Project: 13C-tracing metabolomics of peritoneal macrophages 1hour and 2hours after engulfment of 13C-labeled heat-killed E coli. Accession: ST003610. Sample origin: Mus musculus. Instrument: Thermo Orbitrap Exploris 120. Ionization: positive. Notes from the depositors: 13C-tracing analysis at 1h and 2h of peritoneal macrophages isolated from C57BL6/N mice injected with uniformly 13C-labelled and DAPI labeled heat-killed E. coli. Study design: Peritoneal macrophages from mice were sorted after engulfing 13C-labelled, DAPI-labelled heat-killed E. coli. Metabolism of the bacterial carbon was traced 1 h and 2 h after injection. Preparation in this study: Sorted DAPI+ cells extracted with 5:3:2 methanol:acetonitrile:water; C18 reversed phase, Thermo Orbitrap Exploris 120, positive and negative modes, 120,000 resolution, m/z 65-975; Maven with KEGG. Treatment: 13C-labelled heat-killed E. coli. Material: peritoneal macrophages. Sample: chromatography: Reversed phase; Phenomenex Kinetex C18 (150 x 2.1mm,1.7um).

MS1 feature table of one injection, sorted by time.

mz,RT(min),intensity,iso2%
204.088,3.22,5.7e4,-
431.165,3.22,4.9e4,-
575.284,3.22,4.3e4,-
218.140,3.23,6.2e4,-
559.470,3.23,5.3e4,-
606.395,3.23,4.3e4,-
215.104,3.23,4.0e4,-
566.514,3.24,5.7e4,-
221.151,3.24,5.2e4,-
579.427,3.24,4.3e5,-
445.402,3.24,8.3e4,-
507.441,3.24,5.9e4,-
581.904,3.24,2.2e5,-
214.109,3.24,4.4e4,-
129.122,3.24,4.2e4,-
482.457,3.24,4.0e4,-
584.382,3.24,4.0e4,-
529.423,3.25,8.2e4,-
423.420,3.25,5.1e4,-
126.066,3.25,4.2e4,-
828.552,3.25,3.1e5,-
517.460,3.25,1.3e5,-
559.507,3.25,5.3e4,-
557.414,3.26,3.5e5,-
559.891,3.26,2.4e5,-
140.068,3.26,1.7e5,-
477.467,3.26,5.6e4,-
571.470,3.26,5.4e4,-
112.520,3.26,1.0e5,-
562.369,3.26,5.1e4,-
175.098,3.27,1.3e5,-
535.400,3.28,4.3e5,-
537.878,3.28,2.7e5,-
540.356,3.28,5.4e4,-
565.426,3.28,4.9e4,-
495.478,3.28,5.5e4,-
533.455,3.28,4.8e4,-
284.295,3.29,1.3e5,-
108.068,3.29,5.0e4,-
491.446,3.29,5.8e4,-
